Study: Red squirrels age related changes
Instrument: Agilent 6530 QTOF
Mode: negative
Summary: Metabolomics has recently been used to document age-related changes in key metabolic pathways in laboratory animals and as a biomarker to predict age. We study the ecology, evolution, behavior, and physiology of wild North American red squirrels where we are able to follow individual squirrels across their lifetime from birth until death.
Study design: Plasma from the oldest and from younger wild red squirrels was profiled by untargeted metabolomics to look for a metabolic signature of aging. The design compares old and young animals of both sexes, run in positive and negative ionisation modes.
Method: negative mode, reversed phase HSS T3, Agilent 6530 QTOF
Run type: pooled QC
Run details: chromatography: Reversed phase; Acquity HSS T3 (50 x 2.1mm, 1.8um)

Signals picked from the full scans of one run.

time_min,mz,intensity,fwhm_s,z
23.07,343.241,4.6e3,3,1
23.07,742.484,3.9e3,3,1
23.07,365.223,3.8e3,3,-
23.07,436.191,3.6e3,4,-
23.07,426.166,2.8e3,4,-
23.07,717.464,2.6e3,3,1
23.07,428.179,1.6e3,3,-
23.07,511.227,1.5e3,3,-
23.08,480.219,8.9e3,4,1
23.08,455.197,7.2e3,4,1
23.08,445.175,5.0e3,3,1
23.08,447.165,3.7e3,4,-
23.08,494.198,2.2e3,4,1
23.08,470.193,1.9e3,4,-
23.08,730.479,1.8e3,2,1
23.09,102.945,2.0e3,5,-
23.09,435.157,1.6e3,3,-
23.11,217.952,7.8e3,9,1
23.11,832.535,3.8e3,5,1
23.11,173.958,2.2e3,7,-
23.11,397.333,1.6e3,3,-
23.11,138.896,1.6e3,8,-
23.11,492.350,3.6e3,3,1
23.11,182.900,1.4e3,9,-
23.12,192.928,3.0e3,6,-
23.12,597.362,1.5e3,3,-
23.12,648.424,1.5e3,4,1
23.13,468.217,3.8e3,5,1
23.13,443.197,3.2e3,2,1
23.13,363.252,2.7e3,6,1
23.13,425.261,2.0e3,3,-
23.13,424.203,1.9e3,3,-
23.13,231.931,1.8e3,9,-
23.13,860.563,1.3e3,6,1
23.14,610.410,6.6e3,3,1
23.14,173.926,2.8e3,5,-
23.15,858.549,2.7e3,4,1
23.16,459.330,1.4e3,3,-
23.16,327.287,2.0e3,4,-
23.16,159.947,1.3e3,8,-
23.17,163.898,5.1e3,7,-
23.17,129.936,4.2e3,7,-
23.18,494.364,2.1e3,4,-
23.19,173.928,5.3e3,4,-
23.19,119.908,4.8e3,5,1
23.19,165.895,2.1e3,5,-
23.19,582.412,1.4e3,4,-
23.19,875.552,1.3e3,3,1
23.20,491.360,6.4e3,4,1
23.20,587.432,5.6e3,2,1
23.20,279.232,5.5e3,3,1
23.20,501.393,5.3e3,2,1
23.20,573.452,4.0e3,3,1
23.20,571.436,3.4e3,3,1
23.20,575.465,2.8e3,2,-
23.20,577.480,2.7e3,3,-
23.20,481.331,2.7e3,7,-
23.20,449.317,2.5e3,4,-
23.20,624.425,2.5e3,3,1
23.20,215.032,2.0e3,6,-
23.20,473.360,2.0e3,4,1
23.20,561.418,1.8e3,3,-
23.20,168.030,1.6e3,3,-
23.20,483.329,1.5e3,7,-
23.20,592.466,1.4e3,3,-
23.21,729.624,4.5e3,3,1
23.21,629.551,4.0e3,2,1
23.21,593.476,3.3e3,4,1
23.21,179.055,2.3e3,6,-
23.21,102.944,2.2e3,8,-
23.21,313.171,2.1e3,6,-
23.21,637.395,2.0e3,3,1
23.21,687.577,1.3e3,2,-
23.21,411.138,4.2e3,5,-
23.21,132.941,3.3e3,12,-
23.21,601.205,3.2e3,3,1
23.21,326.188,2.8e3,6,1
23.21,946.731,2.3e3,3,1
23.21,587.201,2.3e3,2,-
23.21,555.212,2.0e3,3,-
23.21,839.472,1.8e3,5,1
23.21,825.466,1.7e3,5,1
23.21,424.223,1.6e3,4,-
23.21,706.470,1.3e3,5,-
23.22,446.191,9.6e3,4,1
23.22,708.464,9.3e3,3,1
23.22,470.198,7.6e3,6,1
23.22,567.536,6.2e3,4,1
23.22,669.462,5.5e3,5,1
23.22,684.460,4.2e3,4,1
23.22,680.496,3.9e3,4,-
23.22,659.439,3.8e3,4,1
23.22,481.209,2.4e3,6,-
23.22,913.586,2.4e3,4,1
23.22,762.478,1.8e3,4,1
23.22,698.464,1.6e3,4,-
23.23,460.171,7.2e3,3,1
23.23,907.728,7.0e3,3,1
23.23,409.211,5.8e3,4,-
23.23,725.494,4.9e3,4,1
23.23,489.215,2.6e3,14,1
23.23,409.140,2.5e3,4,-
23.23,381.194,2.3e3,4,-
23.23,411.200,2.2e3,5,-
23.23,479.191,1.7e3,6,-
23.23,450.184,1.4e3,4,-
23.24,428.189,5.8e3,3,1
23.24,895.774,5.7e3,3,1
23.24,666.456,5.4e3,3,1
23.24,405.164,5.2e3,4,1
23.24,440.157,4.4e3,3,1
23.24,963.760,3.9e3,3,1
23.24,597.362,3.4e3,3,-
23.24,957.741,3.3e3,3,1
23.24,719.474,3.3e3,4,1
23.24,647.478,3.1e3,3,-
23.24,648.471,2.8e3,3,-
23.24,400.180,2.8e3,2,-
23.24,889.755,2.7e3,3,1
23.24,715.468,2.3e3,4,1
23.24,398.216,2.2e3,5,-
23.24,649.473,2.0e3,3,-
23.24,975.714,1.7e3,3,-
23.24,689.450,1.7e3,3,1
23.24,451.181,1.7e3,3,-
23.24,718.451,1.7e3,3,-
23.24,793.483,1.5e3,4,1
23.24,382.194,1.5e3,4,-
23.24,737.450,1.4e3,4,-
23.24,191.861,1.4e3,4,-
23.24,814.458,1.3e3,3,-
23.24,438.198,1.3e3,3,-
23.25,477.199,2.3e3,5,-
23.26,542.166,1.7e3,4,1
23.26,413.135,2.3e3,4,-
23.26,595.335,1.4e3,3,-
23.27,423.164,5.1e3,2,-
23.27,593.362,2.6e3,3,-
23.27,587.206,1.8e3,2,1
23.27,425.160,1.6e3,5,-
23.27,549.196,1.4e3,7,-
23.27,434.211,1.3e3,4,-
23.28,433.215,5.2e3,2,-
23.28,603.390,3.0e3,3,-
23.28,818.552,2.6e3,4,-
23.29,635.411,2.8e3,3,-
23.30,720.500,3.7e3,3,-
23.30,637.395,2.2e3,4,-
23.31,536.373,6.3e3,4,1
23.31,429.187,1.7e3,3,-
23.31,614.396,6.9e3,4,1
23.31,746.516,6.1e3,2,1
23.31,447.183,5.5e3,4,-
23.31,692.417,5.2e3,3,-
23.31,359.295,5.1e3,3,1
23.31,459.210,4.7e3,5,-
23.31,449.180,4.4e3,4,1
23.31,345.256,4.2e3,3,1
23.31,721.498,4.1e3,3,1
23.31,496.214,3.9e3,3,1
23.31,428.182,3.6e3,4,-
23.31,445.254,3.1e3,3,-
23.31,355.285,3.1e3,4,1
23.31,472.204,2.6e3,3,1
23.31,367.238,2.6e3,3,-
23.31,410.209,2.3e3,3,-
23.31,627.225,2.1e3,3,1
23.31,760.405,1.8e3,4,1
23.31,468.246,1.8e3,3,-
23.31,682.385,1.7e3,4,-
23.31,613.222,1.7e3,4,-
23.31,513.242,1.7e3,3,-
23.31,888.703,1.6e3,3,-
23.31,507.227,1.4e3,3,-
23.32,311.292,8.3e3,3,1
23.32,438.207,4.2e3,4,-
23.32,486.190,1.5e3,4,-
23.33,862.581,2.6e3,5,1
23.34,138.892,2.2e3,6,-
23.34,858.549,1.4e3,7,1
23.35,433.236,3.9e3,20,-
23.35,477.305,2.4e3,20,1
23.35,164.926,1.3e3,7,-
23.35,148.932,1.3e3,6,-
23.36,650.442,5.3e3,3,1
23.36,173.959,2.8e3,6,-
23.36,691.502,1.9e3,6,-
23.36,816.539,1.6e3,8,-
23.36,194.925,1.4e3,7,-
23.36,650.439,4.6e3,5,1
23.36,860.565,3.3e3,7,-
23.36,316.945,1.5e3,10,-
23.37,242.943,1.8e3,42,-
23.38,470.233,3.8e3,4,1
23.38,426.207,1.6e3,3,-
23.38,708.497,1.3e3,2,-
23.39,589.448,6.1e3,2,1
23.39,281.248,4.4e3,3,1
23.39,279.233,3.1e3,3,-
23.39,391.289,3.0e3,3,1
23.39,846.586,2.7e3,5,1
23.39,527.410,2.5e3,3,1
23.39,492.361,2.2e3,4,1
23.39,165.896,2.0e3,7,-
23.39,365.264,1.9e3,4,-
23.39,101.024,1.5e3,19,-
23.40,119.036,7.9e3,4,1
23.40,129.936,5.3e3,18,-
23.40,255.233,4.5e3,3,1
23.40,573.451,4.5e3,4,1
23.40,553.425,4.1e3,2,-
23.40,369.335,4.0e3,2,-
23.40,168.030,1.9e3,3,-
23.40,449.316,1.6e3,3,-
23.40,419.317,1.5e3,4,-
23.40,575.460,1.5e3,2,-
23.40,201.889,1.4e3,5,-
23.40,593.472,1.3e3,5,-
23.40,393.273,1.3e3,3,-
23.41,861.568,1.6e3,8,1
23.42,717.515,1.7e3,4,-
23.43,763.561,1.8e3,3,-
23.43,524.299,1.7e3,9,-
23.43,910.562,1.3e3,7,1
23.44,335.295,3.1e3,3,1
23.44,842.554,2.3e3,5,1
23.44,102.944,2.2e3,9,-
23.44,445.211,1.9e3,3,-
23.45,385.312,2.9e3,3,1
23.45,886.579,2.5e3,4,1
23.45,457.234,2.3e3,15,-
23.46,148.930,1.5e3,5,-
23.46,561.379,3.3e3,3,1
23.47,583.376,3.5e3,4,1
23.47,593.406,3.0e3,3,1
23.47,705.519,2.6e3,3,1
23.47,735.527,1.5e3,4,1
23.50,553.425,4.0e3,3,1
23.50,165.894,2.1e3,5,-
23.50,505.334,1.8e3,3,1
23.50,575.452,1.4e3,7,-
23.51,553.335,1.4e3,3,-
23.51,316.943,1.3e3,8,-
23.51,638.440,5.1e3,5,1
23.51,716.487,2.6e3,3,1
23.52,205.840,1.4e3,11,-
23.53,102.948,2.1e3,7,-
23.53,844.567,1.7e3,7,-
23.53,337.157,1.6e3,9,-
23.54,785.545,6.1e3,3,1
23.54,637.431,3.1e3,3,-
23.54,627.403,2.2e3,4,-
23.54,628.409,1.6e3,5,-
23.54,775.517,1.5e3,3,1
23.55,862.580,2.4e3,5,1
23.55,687.277,1.3e3,14,-
23.56,138.893,2.4e3,5,-
23.56,132.941,2.3e3,16,-
23.56,355.321,1.5e3,2,-
23.56,597.354,2.1e3,3,-
23.57,652.455,3.7e3,4,1
23.57,575.465,1.6e3,4,1
23.57,758.540,1.5e3,7,1
23.59,761.543,2.5e3,5,1
23.59,397.334,1.5e3,4,1
23.59,184.898,1.5e3,27,-
23.60,846.583,4.3e3,5,1
23.60,924.587,2.1e3,3,-
23.61,497.340,2.8e3,3,1
23.61,732.558,2.3e3,3,1
23.61,934.607,2.3e3,4,1
23.61,182.900,2.2e3,21,-
23.61,836.553,1.3e3,5,1
23.61,768.540,4.0e3,3,1
23.61,778.567,3.1e3,3,1
23.62,555.442,5.9e3,12,1
23.62,102.944,2.2e3,5,-
23.62,816.540,1.9e3,7,-
23.62,148.927,1.6e3,4,-
23.62,393.170,1.6e3,18,-
23.62,870.582,1.4e3,10,1
23.62,868.571,1.4e3,7,1
23.63,136.893,4.8e3,27,-
23.63,577.427,1.3e3,10,1
23.65,692.487,1.5e3,2,1
23.66,459.227,9.6e3,4,1
23.66,379.283,6.1e3,3,1
23.66,449.198,5.6e3,4,1
23.66,440.224,4.5e3,4,-
23.66,498.230,4.5e3,4,1
23.66,411.222,2.9e3,3,1
23.66,489.216,2.7e3,22,-
23.66,430.195,2.4e3,4,-
23.66,357.301,2.1e3,3,-
23.66,347.272,2.0e3,4,-
23.66,369.254,1.9e3,2,-
23.66,740.520,1.6e3,3,-
23.66,490.210,1.4e3,4,-
23.66,739.517,1.4e3,4,-
23.66,432.193,1.4e3,4,-
23.67,709.506,6.3e3,5,1
23.67,749.546,5.5e3,4,-
23.67,787.524,4.5e3,4,1
23.67,474.221,3.5e3,4,1
23.67,629.240,2.7e3,4,1
23.67,447.268,2.3e3,3,-
23.67,725.523,2.3e3,3,1
23.67,470.267,2.3e3,3,1
23.67,439.171,2.3e3,3,-
23.67,615.238,2.2e3,4,1
23.67,488.203,2.1e3,4,-
23.67,441.233,2.0e3,4,-
23.67,855.510,1.9e3,5,-
23.67,817.543,1.7e3,5,-
23.67,453.192,1.5e3,3,-
23.67,764.535,1.3e3,3,-
23.68,792.539,1.6e3,4,1
23.69,682.392,1.3e3,13,-
23.71,564.403,3.5e3,4,-
23.71,567.349,2.1e3,3,-
23.71,102.947,1.9e3,5,-
23.71,569.354,1.4e3,3,-
23.71,642.427,5.7e3,4,1
23.71,710.417,1.4e3,3,-
23.72,352.917,1.8e3,24,-
23.73,752.544,4.0e3,4,1
23.74,510.266,5.0e3,4,1
23.74,485.247,2.6e3,2,-
23.75,840.528,1.3e3,6,1
23.76,772.543,6.7e3,4,1
23.76,881.523,4.2e3,5,1
23.76,684.408,3.5e3,7,1
23.76,718.503,2.6e3,3,-
23.76,148.931,2.1e3,23,-
23.76,764.534,1.9e3,3,-
23.76,456.218,1.4e3,16,-
23.76,803.513,3.0e3,4,1
23.76,949.509,2.0e3,4,1
23.76,831.502,1.9e3,3,1
23.76,871.495,1.7e3,4,-
23.76,497.336,1.3e3,5,-
23.77,509.345,2.0e3,4,-
23.77,875.516,1.5e3,4,1
23.78,812.503,4.1e3,5,-
23.78,218.954,3.5e3,14,-
23.78,906.617,2.2e3,4,1
23.78,655.387,1.5e3,3,1
23.78,880.492,1.3e3,5,-
23.79,173.959,4.9e3,23,-
23.79,890.519,4.1e3,5,1
23.79,958.506,1.5e3,5,1
23.79,376.930,1.4e3,5,-
23.80,192.928,4.1e3,23,-
23.80,207.924,2.8e3,24,-
23.80,886.546,2.4e3,4,-
23.80,808.528,2.4e3,4,1
23.80,194.925,1.7e3,28,-
23.80,221.904,1.5e3,25,-
23.80,896.581,1.4e3,7,-
23.80,710.596,1.4e3,3,-
23.80,606.487,1.3e3,5,1
23.81,146.924,4.2e3,40,-
23.81,833.565,3.6e3,3,1
23.81,755.548,3.5e3,4,1
23.81,164.926,1.6e3,13,-
23.81,901.550,1.3e3,4,-
23.81,611.410,4.6e3,3,1
23.81,760.557,4.1e3,4,1
23.81,775.560,1.8e3,4,1
23.82,621.436,4.8e3,3,1
23.82,750.531,3.7e3,4,1
23.82,348.948,2.6e3,14,-
23.82,138.895,2.5e3,24,-
23.82,134.865,2.3e3,7,-
23.82,771.563,1.4e3,5,-
23.83,721.549,1.7e3,4,1
23.86,937.512,2.0e3,4,1
23.86,931.500,1.4e3,4,1
23.86,798.530,7.3e3,9,1
23.86,763.561,6.6e3,4,1
23.86,869.525,4.7e3,4,1
23.86,791.511,3.9e3,4,-
23.86,859.499,2.6e3,4,1
23.86,863.515,2.2e3,4,1
23.86,866.521,1.7e3,6,-
23.87,753.534,1.5e3,6,1
23.87,806.555,1.4e3,4,-
23.88,872.544,3.1e3,5,1
23.88,363.326,2.1e3,4,-
23.88,487.305,1.3e3,23,-
23.89,153.868,2.2e3,7,-
23.90,134.892,5.7e3,11,-
23.90,446.376,5.6e3,3,1
23.90,132.868,3.0e3,22,-
23.90,155.865,1.5e3,7,-
23.91,173.930,8.8e3,2,-
23.91,128.949,3.3e3,6,-
23.91,132.941,2.7e3,6,-
23.91,201.889,2.2e3,5,-
23.91,449.364,2.0e3,4,1
